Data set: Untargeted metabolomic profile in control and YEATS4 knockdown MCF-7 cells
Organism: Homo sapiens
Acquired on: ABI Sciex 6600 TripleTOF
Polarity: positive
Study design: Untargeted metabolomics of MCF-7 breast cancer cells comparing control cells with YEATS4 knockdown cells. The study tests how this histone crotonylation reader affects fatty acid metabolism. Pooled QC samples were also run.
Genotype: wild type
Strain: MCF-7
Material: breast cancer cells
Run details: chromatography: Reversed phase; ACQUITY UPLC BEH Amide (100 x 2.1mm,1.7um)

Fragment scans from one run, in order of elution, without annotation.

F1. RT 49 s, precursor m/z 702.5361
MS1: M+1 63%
(125.0015, 40)
(184.0771, 999)
(256.2696, 26)
(300.3034, 102)
(362.3486, 75)
(517.0701, 26)
(561.5115, 191)

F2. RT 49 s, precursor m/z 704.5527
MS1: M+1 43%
(184.0790, 999)
(704.5547, 554)

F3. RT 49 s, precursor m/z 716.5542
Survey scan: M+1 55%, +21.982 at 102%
(184.0790, 999)
(575.5214, 693)
(704.5547, 705)
(716.5536, 266)

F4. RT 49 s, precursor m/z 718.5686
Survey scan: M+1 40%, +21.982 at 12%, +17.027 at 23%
(184.0790, 999)
(575.5248, 22)
(718.5715, 728)

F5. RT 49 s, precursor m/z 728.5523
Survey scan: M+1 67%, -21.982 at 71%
(184.0809, 999)
(718.5753, 580)
(728.5477, 634)

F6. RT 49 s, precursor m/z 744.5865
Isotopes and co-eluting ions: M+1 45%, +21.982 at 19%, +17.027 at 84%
(184.0790, 849)
(603.5549, 19)
(744.5859, 999)

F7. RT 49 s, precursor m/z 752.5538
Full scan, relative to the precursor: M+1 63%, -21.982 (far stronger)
(86.0987, 14)
(184.0790, 532)
(569.4688, 32)
(603.5515, 11)
(611.5256, 12)
(693.4785, 75)
(744.5822, 423)
(752.5530, 999)

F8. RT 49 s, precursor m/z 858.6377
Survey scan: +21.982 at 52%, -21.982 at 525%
(184.0771, 307)
(569.4721, 38)
(611.5325, 30)
(693.4710, 108)
(752.5530, 999)
(858.6352, 368)

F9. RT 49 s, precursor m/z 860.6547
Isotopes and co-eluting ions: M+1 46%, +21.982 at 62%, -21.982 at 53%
(86.0987, 15)
(184.0809, 500)
(185.0853, 15)
(502.3547, 15)
(816.6102, 15)
(858.6228, 88)
(860.6501, 999)

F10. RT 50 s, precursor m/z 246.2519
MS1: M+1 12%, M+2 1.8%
(41.0405, 36)
(42.0360, 72)
(43.0571, 91)
(44.0514, 36)
(45.0343, 36)
(55.0437, 18)
(57.0691, 206)
(57.8970, 18)
(58.0682, 36)
(58.9961, 36)
(60.0478, 36)
(62.0606, 18)
(67.0506, 18)
(69.0726, 36)
(70.0666, 441)
(70.8878, 18)
(71.0879, 54)
(81.0704, 18)
(84.0842, 18)
(85.1093, 54)
(86.0623, 36)
(87.0298, 36)
(88.0778, 675)
(95.0945, 18)
(99.0335, 18)
(101.0477, 18)
(102.0944, 252)
(106.0889, 438)
(116.0393, 18)
(136.0670, 18)
(142.1650, 18)
(184.2128, 18)
(198.1351, 18)
(202.2292, 72)
(228.2499, 277)
(246.2526, 999)

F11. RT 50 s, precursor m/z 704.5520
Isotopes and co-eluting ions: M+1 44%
(184.0793, 999)
(704.5557, 635)

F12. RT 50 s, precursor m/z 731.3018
(184.0812, 999)
(185.0836, 83)
(704.5557, 36)

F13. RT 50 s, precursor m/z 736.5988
(184.0812, 568)
(185.0817, 54)
(595.4968, 83)
(730.5720, 24)
(731.5752, 999)

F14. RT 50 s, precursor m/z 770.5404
(86.0962, 21)
(162.9589, 21)
(184.0793, 999)
(185.0779, 42)
(186.0849, 21)
(595.4968, 145)
(629.5626, 67)
(711.4700, 90)
(736.6166, 101)
(768.1907, 21)

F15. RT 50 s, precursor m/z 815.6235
(64.8910, 50)
(86.0975, 100)
(120.0473, 50)
(125.0064, 50)
(184.0793, 775)
(185.0798, 100)
(410.6801, 50)
(454.2897, 50)
(467.1793, 100)
(563.4088, 43)
(565.3118, 43)
(567.1110, 43)
(568.1322, 43)
(568.4605, 43)
(568.7923, 43)
(571.0502, 43)
(571.3089, 43)
(574.3563, 43)
(577.4287, 43)
(584.5458, 43)
(608.4234, 50)
(613.5090, 50)
(627.5154, 50)
(629.5555, 100)
(636.0498, 50)
(674.5616, 150)
(688.1641, 50)
(711.4550, 200)
(756.4414, 50)
(760.5751, 50)
(770.5920, 783)
(780.5919, 50)
(796.2261, 50)
(797.5948, 50)
(806.6060, 50)
(815.6277, 999)

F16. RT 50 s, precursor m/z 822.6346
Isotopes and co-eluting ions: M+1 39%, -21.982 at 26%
(55.0437, 23)
(86.0962, 46)
(184.0812, 639)
(185.0798, 46)
(207.0137, 23)
(262.0504, 23)
(297.8903, 23)
(340.2907, 23)
(536.3870, 23)
(598.3708, 23)
(601.5411, 23)
(601.6997, 20)
(606.4110, 20)
(609.0406, 20)
(609.5853, 20)
(611.3875, 20)
(614.2472, 20)
(615.7214, 20)
(619.4059, 20)
(622.2143, 20)
(674.5507, 23)
(681.6100, 46)
(690.1230, 23)
(751.6984, 46)
(758.6191, 46)
(763.5314, 46)
(767.5754, 23)
(772.5321, 23)
(773.4738, 23)
(787.5454, 23)
(797.5829, 23)
(804.5837, 91)
(805.5486, 23)
(815.6397, 127)
(820.0728, 23)
(822.6344, 999)

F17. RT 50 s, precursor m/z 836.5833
(86.0988, 24)
(184.0774, 999)
(185.0779, 103)
(186.0811, 24)
(262.0641, 41)
(822.6223, 56)
(834.1015, 24)

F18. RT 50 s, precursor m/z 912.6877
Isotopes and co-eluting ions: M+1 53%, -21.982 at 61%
(125.0048, 21)
(184.0793, 511)
(185.0836, 42)
(371.2852, 21)
(375.3474, 21)
(394.9334, 21)
(400.9807, 21)
(478.9381, 18)
(505.2733, 42)
(511.9386, 21)
(582.9397, 18)
(583.7204, 18)
(584.6239, 18)
(590.0632, 18)
(591.3919, 18)
(592.3424, 18)
(592.8008, 18)
(593.4922, 18)
(593.7730, 18)
(594.1190, 18)
(594.9311, 18)
(600.3904, 18)
(651.7334, 21)
(656.6760, 21)
(678.9891, 21)
(702.5093, 21)
(712.5125, 21)
(773.9429, 21)
(818.1140, 21)
(860.1196, 21)
(868.6684, 21)
(877.6009, 21)
(907.6550, 21)
(909.8452, 21)
(910.6721, 252)
(912.6962, 999)

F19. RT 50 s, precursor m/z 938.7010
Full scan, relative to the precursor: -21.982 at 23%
(49.0195, 37)
(184.0793, 285)
(225.9922, 37)
(229.1489, 37)
(273.1795, 37)
(280.2983, 37)
(312.6813, 37)
(372.2688, 37)
(465.6708, 37)
(561.6922, 32)
(610.9566, 37)
(645.2771, 32)
(649.4106, 32)
(655.8299, 32)
(659.3798, 32)
(661.0336, 32)
(661.3661, 32)
(664.6192, 32)
(666.4937, 32)
(667.1868, 32)
(668.2727, 32)
(669.1376, 32)
(669.5303, 32)
(671.4117, 32)
(677.6458, 32)
(678.1508, 32)
(681.3422, 32)
(683.6111, 32)
(687.9355, 32)
(840.6287, 37)
(845.1291, 37)
(883.5394, 37)
(895.5440, 37)
(912.6877, 604)
(921.6810, 75)
(938.7015, 999)

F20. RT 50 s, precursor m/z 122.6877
(53.0415, 94)
(78.0371, 347)
(80.0525, 999)

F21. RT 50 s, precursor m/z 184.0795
(51.0233, 27)
(53.0395, 65)
(78.0359, 358)
(79.0435, 21)
(80.0512, 999)
(86.1001, 69)
(96.0480, 27)
(98.9859, 52)
(123.0578, 257)
(125.0032, 38)

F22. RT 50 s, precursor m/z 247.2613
(41.0396, 122)
(43.0535, 244)
(48.9939, 122)
(52.9484, 105)
(58.0757, 122)
(59.0587, 122)
(67.9003, 122)
(69.0504, 122)
(70.0607, 122)
(71.0654, 122)
(79.0447, 122)
(80.0500, 122)
(82.0630, 122)
(84.0443, 122)
(86.1014, 244)
(88.0765, 488)
(89.0804, 122)
(106.0889, 244)
(107.0901, 244)
(108.0492, 366)
(118.9335, 122)
(123.0578, 366)
(124.0669, 244)
(125.0740, 244)
(130.0354, 122)
(131.9688, 122)
(136.0621, 999)
(138.0067, 122)
(143.1637, 122)
(169.0791, 122)
(176.1058, 122)
(190.1617, 122)
(201.0936, 122)
(213.0832, 122)
(229.2425, 610)
(247.2593, 892)

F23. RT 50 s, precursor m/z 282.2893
(51.9064, 428)
(55.0551, 999)
(56.0513, 999)
(57.0702, 500)
(59.0512, 999)
(69.0691, 999)
(79.0547, 500)
(81.0717, 500)
(85.1028, 500)
(87.0481, 500)
(93.0702, 500)
(97.1018, 500)
(107.0828, 500)
(123.0593, 999)
(135.1211, 500)
(136.0621, 999)
(141.8635, 500)
(142.8730, 500)
(143.0948, 500)
(150.0343, 500)
(153.8227, 500)
(195.0218, 500)
(198.0856, 428)
(198.1925, 428)
(199.8360, 428)
(200.0844, 428)
(202.2172, 428)
(203.0594, 428)
(204.7853, 428)
(206.8984, 428)
(207.0015, 428)
(210.0925, 500)
(223.9748, 500)
(247.2703, 500)
(252.2788, 500)
(264.2687, 500)

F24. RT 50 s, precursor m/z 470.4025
(201.1753, 116)
(253.1948, 116)
(267.2126, 116)
(281.2261, 116)
(286.7061, 99)
(287.1275, 116)
(289.2580, 99)
(291.2429, 99)
(297.2261, 99)
(298.0504, 99)
(299.7804, 99)
(302.3139, 99)
(305.9117, 99)
(309.1303, 99)
(311.0483, 99)
(311.9710, 99)
(315.1764, 99)
(318.3279, 99)
(320.3043, 99)
(323.3903, 99)
(324.3336, 99)
(330.8095, 99)
(331.0780, 99)
(337.2358, 99)
(338.3775, 99)
(341.1442, 99)
(342.8231, 99)
(343.2734, 99)
(344.2870, 99)
(363.3235, 116)
(381.3339, 999)
(381.9049, 116)
(399.1563, 116)
(399.3389, 578)
(417.3513, 622)
(419.1161, 116)

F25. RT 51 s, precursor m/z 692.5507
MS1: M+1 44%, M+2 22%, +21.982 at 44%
(184.0793, 999)
(549.5085, 30)
(690.5551, 23)
(692.5582, 413)

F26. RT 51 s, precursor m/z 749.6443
(52.9709, 44)
(88.9757, 38)
(97.9692, 38)
(125.0048, 88)
(173.0124, 44)
(184.0812, 999)
(185.0798, 566)
(186.0772, 132)
(235.2500, 44)
(237.0079, 44)
(276.3009, 44)
(314.1293, 44)
(360.2735, 44)
(385.2823, 44)
(422.7838, 44)
(439.9724, 44)
(476.3213, 44)
(484.5799, 44)
(493.3527, 44)
(523.5078, 38)
(526.8831, 38)
(530.0880, 38)
(531.3798, 38)
(534.6601, 38)
(537.7094, 38)
(538.8734, 38)
(551.5034, 44)
(553.9451, 44)
(572.2095, 44)
(682.7883, 44)
(692.5545, 431)
(702.3826, 44)
(717.5331, 44)
(731.5562, 132)
(732.5372, 44)
(746.5901, 44)

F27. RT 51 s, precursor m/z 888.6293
(81.0565, 49)
(132.0480, 49)
(150.8272, 49)
(159.2079, 49)
(165.8094, 49)
(184.0774, 999)
(185.0817, 147)
(186.0926, 98)
(195.8922, 49)
(205.0730, 49)
(205.9897, 49)
(214.1205, 49)
(222.9412, 49)
(262.0482, 98)
(385.2905, 49)
(390.1637, 49)
(398.1995, 49)
(435.2831, 49)
(435.8140, 49)
(440.3291, 49)
(456.7823, 49)
(462.4103, 49)
(476.2722, 49)
(542.1243, 49)
(552.7550, 49)
(552.9202, 49)
(574.3934, 49)
(636.0073, 49)
(636.3511, 49)
(639.1478, 49)
(721.3404, 49)
(730.7277, 49)
(731.5714, 49)
(747.4621, 49)
(749.6038, 324)
(829.5780, 98)

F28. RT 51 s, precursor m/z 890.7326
(72.0748, 67)
(86.0988, 67)
(89.0459, 67)
(137.1248, 67)
(142.8562, 135)
(145.9127, 67)
(184.0793, 999)
(184.8084, 67)
(185.0970, 67)
(203.1235, 67)
(266.7097, 67)
(275.7289, 67)
(281.2661, 67)
(299.3474, 67)
(332.2323, 67)
(351.0634, 67)
(364.0445, 67)
(371.3881, 67)
(396.7341, 67)
(402.0789, 67)
(418.6846, 67)
(441.4387, 67)
(442.2274, 67)
(465.0554, 67)
(466.7147, 67)
(479.1688, 67)
(534.2994, 67)
(537.5627, 67)
(572.2935, 67)
(632.0510, 67)
(665.4347, 67)
(721.0347, 67)
(728.7156, 67)
(831.5464, 135)
(833.6267, 135)
(888.6558, 421)

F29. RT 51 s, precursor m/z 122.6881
(53.0415, 93)
(78.0371, 386)
(80.0525, 999)
(96.0480, 22)

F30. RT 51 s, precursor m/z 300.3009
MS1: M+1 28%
(53.0395, 87)
(78.0359, 245)
(80.0513, 999)
(96.0466, 30)
(123.0578, 185)

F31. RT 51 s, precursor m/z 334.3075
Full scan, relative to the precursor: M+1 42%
(49.0786, 200)
(70.0666, 200)
(77.0360, 200)
(81.0705, 400)
(88.0686, 200)
(93.0743, 200)
(95.0849, 200)
(109.0390, 200)
(147.0796, 200)
(155.9636, 200)
(165.0972, 200)
(180.1102, 200)
(211.0960, 171)
(216.1406, 171)
(216.2439, 171)
(217.2184, 171)
(217.9377, 171)
(219.0304, 171)
(219.1719, 171)
(220.8061, 171)
(224.2737, 171)
(228.2415, 400)
(231.9958, 171)
(232.1799, 171)
(239.2156, 171)
(240.8944, 171)
(241.2392, 171)
(242.1437, 171)
(243.0127, 171)
(245.0214, 171)
(245.2877, 171)
(246.2372, 171)
(252.2744, 400)
(264.2757, 200)
(272.2791, 999)
(282.2806, 599)

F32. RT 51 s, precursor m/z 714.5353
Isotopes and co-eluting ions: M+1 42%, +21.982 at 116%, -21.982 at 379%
(90.0487, 34)
(133.1306, 34)
(171.8038, 34)
(184.0794, 193)
(195.0278, 34)
(235.8324, 34)
(244.7553, 34)
(272.2443, 34)
(289.1816, 34)
(306.2782, 34)
(311.1575, 34)
(334.2720, 34)
(358.9304, 34)
(380.9774, 34)
(426.4966, 34)
(434.3221, 29)
(435.9491, 29)
(439.8664, 29)
(440.5298, 29)
(450.3326, 34)
(486.6892, 34)
(511.8434, 34)
(527.8159, 34)
(534.1340, 29)
(535.2161, 29)
(555.2228, 34)
(571.5073, 34)
(572.4955, 34)
(573.5148, 999)
(576.5715, 34)
(598.8524, 34)
(631.5214, 34)
(643.3973, 34)
(667.8298, 34)
(686.7714, 34)
(714.5400, 244)

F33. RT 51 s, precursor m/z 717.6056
(86.1067, 21)
(104.1165, 21)
(125.0033, 21)
(180.1290, 21)
(184.0775, 999)
(185.0837, 62)
(219.8340, 21)
(237.2417, 21)
(280.2748, 41)
(308.2884, 21)
(319.1434, 21)
(453.2899, 21)
(461.0727, 21)
(480.3510, 41)
(481.3249, 21)
(507.1422, 21)
(573.5182, 271)
(575.5225, 82)
(576.5310, 790)
(626.1400, 21)
(657.4688, 21)
(672.4392, 21)
(681.3792, 21)
(714.4385, 21)
(714.5400, 41)

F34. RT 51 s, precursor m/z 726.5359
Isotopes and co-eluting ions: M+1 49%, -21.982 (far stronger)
(76.0046, 18)
(86.0962, 18)
(125.0033, 35)
(146.9927, 35)
(161.8199, 18)
(184.0775, 482)
(185.0569, 18)
(195.8746, 18)
(210.1516, 18)
(217.8465, 18)
(235.1940, 18)
(282.7933, 18)
(299.0267, 18)
(330.2833, 18)
(409.3484, 18)
(470.1123, 35)
(472.2935, 18)
(476.3429, 15)
(521.4777, 71)
(542.4420, 18)
(543.4637, 88)
(550.7349, 15)
(551.0153, 15)
(552.5536, 15)
(575.5258, 35)
(576.5209, 237)
(585.5182, 53)
(659.8962, 18)
(667.4594, 188)
(673.4637, 18)
(699.7112, 18)
(708.4858, 18)
(708.7215, 18)
(717.5598, 108)
(724.2462, 18)
(726.5286, 999)

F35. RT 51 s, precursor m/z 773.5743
(184.0813, 999)
(185.0856, 65)
(543.4604, 32)
(585.5148, 32)
(667.4521, 83)
(714.4724, 32)
(726.5400, 245)
(771.2322, 32)

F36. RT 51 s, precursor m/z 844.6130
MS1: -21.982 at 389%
(90.1234, 52)
(154.8773, 52)
(184.0832, 302)
(185.0722, 52)
(246.0146, 52)
(295.9942, 52)
(302.2994, 52)
(333.7378, 52)
(355.7292, 52)
(395.4840, 52)
(474.3880, 52)
(480.7115, 52)
(518.8846, 44)
(520.3198, 52)
(528.8173, 44)
(530.3698, 44)
(531.6489, 44)
(549.1464, 52)
(615.3068, 52)
(615.7704, 44)
(617.6307, 52)
(619.4797, 44)
(630.4482, 52)
(660.7195, 52)
(661.4892, 52)
(672.4939, 52)
(703.6088, 259)
(718.8818, 52)
(771.2088, 52)
(773.6187, 999)
(782.1911, 52)
(785.4686, 52)
(789.5782, 52)
(826.5372, 52)
(827.5678, 52)
(844.6188, 582)

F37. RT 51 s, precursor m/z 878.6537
(48.9969, 72)
(99.0908, 62)
(122.1133, 72)
(184.0775, 999)
(281.1060, 72)
(296.1925, 72)
(316.8828, 72)
(338.2174, 72)
(429.0632, 72)
(536.1530, 72)
(555.6302, 72)
(584.9878, 72)
(639.6918, 72)
(661.5109, 62)
(661.6302, 62)
(665.8809, 62)
(669.3051, 62)
(672.9459, 62)
(677.8693, 62)
(678.0998, 62)
(692.4845, 72)
(703.5939, 72)
(780.5922, 217)
(784.1851, 72)
(785.5002, 217)
(790.8265, 72)
(799.6088, 72)
(819.5299, 72)
(823.5701, 72)
(827.5637, 72)
(835.7871, 72)
(844.6432, 289)
(845.6157, 72)
(848.5893, 72)
(860.5981, 217)
(861.5837, 144)

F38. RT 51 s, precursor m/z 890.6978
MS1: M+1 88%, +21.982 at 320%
(184.0775, 249)
(185.0722, 50)
(231.0698, 50)
(348.1154, 50)
(476.9566, 50)
(506.2216, 50)
(612.0377, 43)
(612.8967, 43)
(614.0768, 43)
(617.9451, 43)
(618.4272, 43)
(619.9695, 43)
(620.7291, 43)
(622.7510, 43)
(624.8359, 43)
(626.4143, 43)
(627.3115, 43)
(628.0016, 43)
(628.2024, 43)
(633.0728, 43)
(635.7063, 43)
(639.0414, 43)
(644.3352, 50)
(648.5659, 43)
(649.5756, 43)
(656.5610, 43)
(670.9932, 50)
(763.1744, 100)
(780.5726, 50)
(803.5479, 50)
(831.5751, 100)
(845.5748, 100)
(860.6558, 50)
(861.6208, 50)
(878.6049, 273)
(890.6934, 999)

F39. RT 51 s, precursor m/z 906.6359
(40.9164, 201)
(184.0775, 401)
(278.2106, 201)
(322.6933, 201)
(331.2699, 201)
(392.3711, 201)
(401.9382, 201)
(455.7288, 201)
(521.2242, 201)
(559.1041, 201)
(567.9448, 201)
(609.0616, 201)
(622.3337, 201)
(636.8159, 172)
(639.1694, 172)
(639.5460, 172)
(640.0686, 172)
(642.6989, 172)
(643.3047, 172)
(653.8198, 172)
(653.9384, 201)
(654.1757, 172)
(656.7194, 172)
(657.0184, 172)
(661.8977, 172)
(722.4885, 201)
(723.5845, 201)
(780.5804, 201)
(808.5793, 201)
(847.5416, 201)
(849.5967, 201)
(851.6625, 201)
(876.6231, 201)
(889.6284, 201)
(890.7186, 999)
(890.8444, 201)

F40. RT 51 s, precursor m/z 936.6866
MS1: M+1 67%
(101.9014, 60)
(115.9636, 60)
(184.0813, 239)
(260.9619, 60)
(342.8232, 60)
(450.4191, 119)
(517.4163, 60)
(522.6016, 60)
(597.3745, 51)
(601.3035, 51)
(604.9379, 51)
(609.0582, 51)
(609.4329, 51)
(613.9827, 51)
(614.3136, 51)
(618.6929, 51)
(621.7133, 51)
(626.4072, 51)
(627.2095, 51)
(628.8542, 51)
(630.6670, 51)
(645.0596, 51)
(645.4166, 51)
(648.0506, 51)
(649.4144, 51)
(654.4848, 51)
(716.8597, 60)
(744.2422, 60)
(766.7037, 60)
(801.1037, 60)
(858.9662, 60)
(892.6573, 60)
(893.2579, 60)
(906.6225, 299)
(919.6089, 60)
(936.6835, 999)
